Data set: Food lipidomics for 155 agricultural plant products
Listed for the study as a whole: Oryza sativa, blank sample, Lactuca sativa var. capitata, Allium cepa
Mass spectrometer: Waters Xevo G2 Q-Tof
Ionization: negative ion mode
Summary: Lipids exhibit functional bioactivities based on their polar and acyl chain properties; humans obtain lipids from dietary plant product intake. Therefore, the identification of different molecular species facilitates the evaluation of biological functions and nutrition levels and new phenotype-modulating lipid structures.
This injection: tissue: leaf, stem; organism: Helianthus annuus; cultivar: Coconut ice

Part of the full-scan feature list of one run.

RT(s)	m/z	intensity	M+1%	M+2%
399	563.500	1.9e2	-	-
399	917.702	1.6e2	-	-
399	877.664	3.4e2	-	-
399	802.565	1.5e2	-	-
399	694.448	4.1e2	-	-
399	871.616	3.5e2	-	-
399	123.057	2.5e2	-	-
399	142.883	2.1e2	-	-
399	791.415	1.8e2	-	-
399	137.008	1.5e2	-	-
399	931.662	1.4e2	-	-
400	914.685	5.1e2	-	-
400	756.448	2.4e2	-	-
400	783.693	1.5e2	-	-
400	1007.770	5.5e2	73	-
400	889.703	2.4e2	-	-
400	696.475	6.6e2	-	-
400	670.455	4.2e2	-	-
400	144.882	3.5e2	-	-
400	896.655	2.0e2	-	-
401	928.699	3.4e2	-	-
401	691.410	2.1e2	-	-
401	137.006	1.9e2	-	-
401	691.442	3.2e2	-	-
401	793.449	1.8e2	-	-
401	916.712	3.4e2	-	-
401	692.450	2.5e2	-	-
401	124.051	2.2e2	-	-
401	197.807	2.1e2	-	-
401	603.581	2.6e2	-	-
402	674.486	3.2e2	-	-
402	101.933	2.0e2	-	-
402	754.429	1.8e2	-	-
402	915.687	4.4e2	-	-
402	913.711	2.6e2	-	-
402	180.840	6.3e2	-	-
402	694.457	4.1e2	-	-
403	672.466	5.4e2	55	-
403	670.466	3.1e2	-	-
403	793.431	3.0e2	-	-
403	134.033	2.8e2	-	-
403	953.509	2.5e2	-	-
403	545.501	4.3e2	-	-
403	699.488	2.9e2	-	-
403	320.718	2.9e2	-	-
403	782.683	1.5e2	-	-
403	888.672	2.4e2	-	-
403	842.593	2.1e2	-	-
403	1443.950	5.8e2	-	-
403	691.437	2.6e2	-	-
404	937.535	3.3e2	-	-
404	791.397	2.9e2	-	-
404	485.294	2.3e2	-	-
404	692.426	1.5e2	-	-
404	322.716	3.0e2	-	-
404	134.038	1.5e2	-	-
404	696.473	5.5e2	-	-
404	939.524	3.6e2	-	-
404	942.727	1.8e2	-	-
404	672.477	5.6e2	-	-
404	848.600	4.1e2	-	-
404	127.052	2.1e2	-	-
404	915.705	2.1e2	-	-
404	137.009	1.6e2	-	-
405	791.412	2.7e2	-	-
405	826.549	3.0e2	-	-
405	758.447	1.5e2	-	-
405	670.454	4.2e2	-	-
405	848.614	3.6e2	-	-
405	199.809	2.2e2	-	-
405	1441.928	3.9e2	-	-
405	824.544	1.5e2	-	-
405	144.925	1.5e2	-	-
406	142.884	2.8e2	-	-
406	1442.905	1.8e2	-	-
406	121.037	1.6e2	-	-
406	101.937	1.8e2	-	-
406	868.627	1.8e2	-	-
406	699.489	2.0e2	-	-
407	870.612	3.4e2	-	-
407	144.883	3.7e2	-	-
407	951.513	2.8e2	-	-
407	756.443	2.9e2	-	-
407	670.455	2.7e2	-	-
407	793.431	2.1e2	-	-
408	187.943	2.1e2	-	-
408	669.447	5.3e2	-	-
408	691.440	4.2e2	-	-
408	101.933	2.3e2	-	-
408	123.056	2.1e2	-	-
408	560.524	2.2e2	-	-
408	120.057	1.6e2	-	-
408	951.503	1.5e2	-	-
409	672.472	5.6e2	-	-
409	916.709	4.0e2	-	-
409	769.440	3.4e2	-	-
409	137.005	2.3e2	-	-
409	545.496	2.1e2	-	-
409	914.701	1.9e2	-	-
409	1446.971	4.3e2	-	-
